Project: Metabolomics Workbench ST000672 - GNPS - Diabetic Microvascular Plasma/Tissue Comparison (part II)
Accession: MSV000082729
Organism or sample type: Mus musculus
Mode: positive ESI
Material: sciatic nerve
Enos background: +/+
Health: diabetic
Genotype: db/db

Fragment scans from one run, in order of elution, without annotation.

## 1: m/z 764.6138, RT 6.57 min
mz Int.
184.0735 0.155
185.0762 0.017
186.0778 0.017
623.4991 0.119
706.5333 0.012
762.1933 0.006
764.6100 1.000

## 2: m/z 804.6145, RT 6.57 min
mz Int.
184.0735 0.138
605.5521 0.190
619.5670 1.000
663.5373 0.052
746.5667 0.631

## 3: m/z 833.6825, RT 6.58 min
mz Int.
184.0732 0.546
185.0761 0.029
650.5101 0.022
732.6129 0.053
734.5753 0.087
746.5687 0.417
758.5663 0.023
760.5840 0.078
792.6748 0.038
833.6743 1.000

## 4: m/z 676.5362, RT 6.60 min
mz Int.
285.2428 0.086
286.2448 0.110
287.2472 0.063
311.2594 0.139
312.2627 0.220
313.2644 0.145
364.2605 0.083
365.2652 0.110
391.2819 0.078
535.5067 1.000

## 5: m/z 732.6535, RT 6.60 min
mz Int.
86.0979 0.026
125.0002 0.074
184.0733 1.000
185.0759 0.371
591.5267 0.045
714.5989 0.120
730.2721 0.063

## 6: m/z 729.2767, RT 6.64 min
mz Int.
264.2691 0.221
265.2717 0.133
282.2798 0.026
530.5315 0.036
531.5318 0.119
548.5392 0.120
549.5424 0.366
567.5551 0.057
710.5906 0.130
711.5971 1.000

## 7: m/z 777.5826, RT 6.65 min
mz Int.
385.2735 0.241
386.2772 0.646
387.2816 0.815
388.2853 0.497
390.2783 0.248
391.2782 0.425
392.2852 0.296
592.5715 0.445
635.5293 0.122
636.5388 1.000

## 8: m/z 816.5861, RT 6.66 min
mz Int.
184.0734 0.127
631.5648 0.374
675.5317 0.014
756.5592 0.014
813.9959 0.009
816.5873 1.000

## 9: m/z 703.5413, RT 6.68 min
mz Int.
184.0733 0.051
311.2576 0.051
312.2612 0.103
313.2664 0.099
314.2682 0.033
391.2836 0.042
392.2802 0.054
560.5138 0.031
562.5240 0.166
703.5399 1.000

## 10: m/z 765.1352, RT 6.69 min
mz Int.
124.9998 0.056
184.0725 1.000
185.0770 0.567
186.0769 0.670
187.0792 0.212
188.0840 0.073
734.5712 0.057
735.5746 0.080
760.5861 0.094
761.5966 0.047

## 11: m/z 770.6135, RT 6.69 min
mz Int.
184.0723 0.111
262.2531 0.177
572.5385 0.331
590.5486 0.354
752.6013 1.000
760.5808 0.085
761.5859 0.218
762.5887 0.206
763.5895 0.087
770.6050 0.763

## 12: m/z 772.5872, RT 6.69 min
mz Int.
184.0730 0.149
313.2733 0.105
337.2728 0.086
574.5430 0.032
575.5025 0.172
592.5550 0.030
593.5109 0.052
754.6059 0.139
761.5869 0.023
772.5838 1.000

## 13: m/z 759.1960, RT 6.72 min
mz Int.
184.0735 1.000
185.0770 0.141
339.2884 0.037
481.3091 0.028
560.5376 0.028
561.5425 0.031
578.5301 0.025
605.5481 0.026
741.6077 0.035
757.5703 0.030

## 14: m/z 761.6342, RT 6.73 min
mz Int.
86.0979 0.050
125.0001 0.123
184.0727 1.000
184.8578 0.069
184.9625 0.053
185.0747 0.415
496.3392 0.037
497.3426 0.050
578.5215 0.033
759.1595 0.207

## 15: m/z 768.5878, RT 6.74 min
mz Int.
184.0733 0.218
627.5340 0.468
760.5844 0.614
768.5818 1.000

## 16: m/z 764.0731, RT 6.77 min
mz Int.
125.0001 0.045
184.0738 1.000
185.0765 0.432
186.0781 0.298
187.0811 0.047
760.5864 0.059
761.1575 0.025

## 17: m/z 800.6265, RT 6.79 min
mz Int.
264.2680 0.110
339.2868 0.096
385.2738 1.000
416.2925 0.640
508.2838 0.058
603.5217 0.167
620.5908 0.172
621.5380 0.094
659.5390 0.357
782.6496 0.307

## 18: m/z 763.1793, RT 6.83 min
mz Int.
125.0001 0.038
184.0736 1.000
185.0764 0.334
186.0778 0.194
385.2744 0.031
386.2769 0.028
761.1597 0.033

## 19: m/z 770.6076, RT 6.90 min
mz Int.
184.0731 0.165
262.2535 0.016
342.3081 0.018
572.5416 0.023
590.5458 0.029
627.5349 0.034
628.5371 0.047
629.5416 0.386
752.5991 0.085
770.5979 1.000

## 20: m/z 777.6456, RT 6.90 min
mz Int.
184.0734 0.096
361.2757 0.071
362.2788 0.074
387.2896 0.790
388.2936 1.000
390.2761 0.465
391.2796 0.365
511.2989 0.065
636.5435 0.609
759.5526 0.092

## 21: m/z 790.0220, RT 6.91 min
mz Int.
125.0011 0.028
184.0727 0.606
185.0766 0.203
186.0773 0.154
592.5674 0.102
604.5391 0.042
605.5500 1.000
610.5758 0.159
772.6267 0.101
787.0977 0.029

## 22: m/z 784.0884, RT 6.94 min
mz Int.
184.0737 1.000
574.5558 0.054
578.5229 0.061
586.5474 0.111
603.5233 0.065
604.5632 0.088
724.4832 0.092
725.5108 0.066
760.5813 0.076
766.6137 0.285

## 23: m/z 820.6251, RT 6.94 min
mz Int.
184.0740 0.190
633.5807 0.066
634.5845 0.094
635.5878 0.558
651.5315 0.025
678.5444 0.021
679.5646 1.000
761.5814 0.041
762.5898 0.292

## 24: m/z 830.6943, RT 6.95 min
mz Int.
184.0738 0.475
264.2688 0.165
632.6277 0.628
645.5817 0.560
650.6419 1.000
668.6549 0.735
731.6163 0.115
770.6092 0.200
772.5779 0.099
812.6785 0.739

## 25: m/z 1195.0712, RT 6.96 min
mz Int.
289.1514 0.081
1087.6700 0.061
1120.6962 0.295
1121.0283 0.204
1173.7657 0.073
1183.3824 0.078
1183.7194 1.000
1184.0516 0.630
1189.3973 0.097
1189.7278 0.061

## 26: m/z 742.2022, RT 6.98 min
mz Int.
264.2683 0.201
278.2841 0.059
544.5454 0.123
546.5624 0.021
562.5539 0.416
580.5625 0.072
601.5184 0.049
627.5300 0.099
724.6068 1.000
725.5132 0.021

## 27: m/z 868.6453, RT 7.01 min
mz Int.
184.0735 0.102
397.3685 0.039
628.5407 0.028
683.5957 0.819
810.5975 1.000

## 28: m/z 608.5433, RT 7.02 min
mz Int.
245.2306 0.022
263.2402 0.038
311.2588 0.648
337.2741 0.679
339.2896 0.037
517.4644 0.027
573.4875 1.000
591.5009 0.303

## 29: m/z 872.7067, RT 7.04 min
mz Int.
184.0732 0.054
685.6120 0.089
686.6163 0.169
687.6184 1.000
872.7043 0.378

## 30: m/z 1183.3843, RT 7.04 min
mz Int.
289.1505 0.092
937.1070 0.099
1050.1937 0.090
1087.6675 0.097
1120.3577 0.321
1120.6920 0.401
1173.2588 0.123
1177.7084 0.098
1178.0436 0.099
1183.3826 1.000

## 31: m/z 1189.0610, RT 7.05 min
mz Int.
289.1502 0.079
1087.6714 0.084
1120.3546 0.307
1120.6912 0.352
1173.2554 0.094
1177.7046 0.097
1178.0433 0.078
1183.3834 0.882
1183.7167 1.000
1189.0585 0.107

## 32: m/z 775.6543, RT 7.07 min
mz Int.
184.0740 0.503
185.0769 0.104
313.2755 0.362
314.2791 0.278
339.2912 0.338
340.2951 0.305
577.5209 0.219
578.5237 1.000
596.5346 0.297
757.6303 0.069

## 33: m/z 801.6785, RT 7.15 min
mz Int.
184.0730 0.310
339.2894 0.667
340.2929 0.487
603.5428 0.262
604.5376 1.000
621.5878 0.161
622.5493 0.354
702.5413 0.424
741.4918 0.385
783.6442 0.760

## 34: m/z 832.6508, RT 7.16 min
mz Int.
184.0733 0.138
647.5936 0.456
652.6004 0.040
745.5962 0.029
774.6002 1.000
814.6551 0.085

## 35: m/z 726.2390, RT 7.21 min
mz Int.
337.2739 0.224
339.2907 1.000
388.2614 0.411
390.2890 0.108
462.2949 0.054
585.5234 0.637
682.4795 0.044
683.4922 0.220
691.5394 0.111
708.5291 0.086

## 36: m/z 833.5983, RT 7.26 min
mz Int.
184.0737 0.225
264.2723 0.041
605.5526 0.052
634.5865 0.043
647.5903 0.037
648.6023 0.338
653.6100 0.106
746.6060 1.000
775.6075 0.227
815.6561 0.282

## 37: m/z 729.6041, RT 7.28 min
mz Int.
292.3000 0.081
339.2888 0.975
340.2924 1.000
390.2758 0.947
391.2797 0.957
462.2977 0.131
463.3015 0.174
587.5396 0.109
588.5416 0.944
711.5505 0.170

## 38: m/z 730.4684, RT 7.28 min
mz Int.
339.2898 0.710
340.2934 1.000
341.2965 0.651
390.2775 0.418
391.2811 0.658
392.2837 0.400
463.3011 0.092
588.5438 0.131
589.5475 0.728
712.5550 0.106

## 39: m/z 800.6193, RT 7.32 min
mz Int.
184.0731 0.141
262.2527 0.025
601.5718 0.027
602.5790 0.082
619.5852 0.027
620.5928 0.225
638.6057 0.194
765.6398 0.027
782.6389 0.360
800.6226 1.000

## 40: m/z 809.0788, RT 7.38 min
mz Int.
262.2525 0.082
264.2685 0.265
282.2790 0.025
610.5873 0.160
612.6085 0.021
628.6009 0.447
629.6032 0.033
646.6113 0.062
790.6526 1.000
791.6555 0.087

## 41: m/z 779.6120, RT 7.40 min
mz Int.
307.3025 0.034
387.2886 0.814
388.2924 1.000
392.2919 0.444
393.2953 0.371
510.2984 0.037
511.3038 0.072
637.5521 0.041
638.5558 0.558
761.5705 0.067

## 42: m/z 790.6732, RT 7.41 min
mz Int.
125.0001 0.065
184.0733 1.000
185.0760 0.519
186.0777 0.257
262.2530 0.040
264.2688 0.148
605.5484 0.055
610.5912 0.101
628.6038 0.047
788.0980 0.131

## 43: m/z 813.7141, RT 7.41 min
mz Int.
125.0001 0.027
184.0735 1.000
185.0764 0.245
186.0778 0.090
264.2681 0.039
265.2709 0.025
615.5880 0.142
633.5984 0.145
795.6534 0.533
811.0831 0.030

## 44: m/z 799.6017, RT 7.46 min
mz Int.
184.0737 1.000
262.2527 0.111
601.5756 0.136
602.5844 0.168
619.5859 0.194
658.5848 0.117
764.6370 0.427
781.6351 0.679
782.6517 0.238
788.6158 0.251

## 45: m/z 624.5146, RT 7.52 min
mz Int.
327.2509 0.115
337.2674 0.064
339.3000 0.086
353.2686 0.726
379.2829 0.203
407.3167 0.114
519.4336 0.128
547.4697 0.162
606.6045 0.197
624.5197 1.000

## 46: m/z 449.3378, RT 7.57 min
mz Int.
58.8886 0.059
59.0631 0.735
59.0714 0.148
449.3435 1.000

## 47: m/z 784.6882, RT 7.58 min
mz Int.
184.0740 0.039
264.2682 0.099
265.2731 0.029
282.2792 0.039
340.3570 0.021
586.5908 0.059
603.5876 0.033
604.6014 0.817
622.6132 1.000
766.6549 0.296

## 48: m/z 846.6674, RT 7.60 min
mz Int.
184.0730 0.114
661.6125 0.651
667.6395 0.030
788.6151 1.000
829.6934 0.053

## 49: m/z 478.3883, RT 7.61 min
mz Int.
88.1137 1.000
337.2751 0.045
478.3868 0.914

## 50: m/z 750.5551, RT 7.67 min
mz Int.
88.1151 0.048
184.0735 0.124
185.0784 0.041
186.0749 0.022
361.2752 0.026
390.2766 0.035
609.5212 0.030
609.5563 0.019
707.5036 0.014
750.5577 1.000

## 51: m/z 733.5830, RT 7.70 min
mz Int.
339.2904 0.140
340.2933 0.294
341.2970 0.279
342.2987 0.127
392.2933 0.069
393.2967 0.138
394.2989 0.153
395.3001 0.081
592.5660 0.179
733.5830 1.000

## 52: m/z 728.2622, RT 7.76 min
mz Int.
292.3028 0.020
305.2836 0.028
337.2782 0.021
339.2908 1.000
390.2766 0.553
392.2932 0.037
462.2970 0.090
464.3144 0.022
587.5376 0.364
710.5613 0.041

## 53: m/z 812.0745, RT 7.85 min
mz Int.
264.2693 0.283
265.2726 0.193
612.6066 0.038
613.6102 0.226
615.6245 0.039
630.6171 0.111
631.6201 0.635
649.6310 0.082
793.6710 1.000
794.6753 0.041

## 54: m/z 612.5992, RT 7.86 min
mz Int.
264.2698 0.065
313.2738 0.516
339.2901 0.559
577.5185 1.000
595.5283 0.084

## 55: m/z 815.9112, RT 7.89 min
mz Int.
184.0735 1.000
185.0762 0.405
186.0779 0.169
264.2688 0.082
265.2720 0.057
617.6053 0.282
634.6121 0.059
635.6164 0.338
797.6689 0.997
813.0886 0.087

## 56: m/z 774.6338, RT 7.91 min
mz Int.
184.0736 0.189
633.5801 1.000

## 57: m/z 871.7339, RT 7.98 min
mz Int.
184.0731 0.173
633.6391 0.064
650.6376 0.059
651.6476 0.131
674.6390 0.079
686.6139 0.092
692.6511 0.137
812.6976 0.024
813.6819 1.000
854.7045 0.127

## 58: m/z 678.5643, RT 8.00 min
mz Int.
379.2824 0.164
381.3005 0.318
407.3134 0.287
409.3370 0.025
573.4885 0.301
601.5212 0.102
642.6220 0.025
660.6235 0.026
661.5616 0.042
678.5624 1.000

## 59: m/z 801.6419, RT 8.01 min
mz Int.
184.0738 0.121
659.5942 0.083
660.5999 1.000
783.6682 0.050
801.6327 0.834

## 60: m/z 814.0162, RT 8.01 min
mz Int.
184.0740 0.661
284.2958 0.039
285.2982 0.026
615.6263 0.042
632.6326 0.127
633.6366 0.697
650.6429 0.181
651.6464 1.000
795.6807 0.087
811.0836 0.025
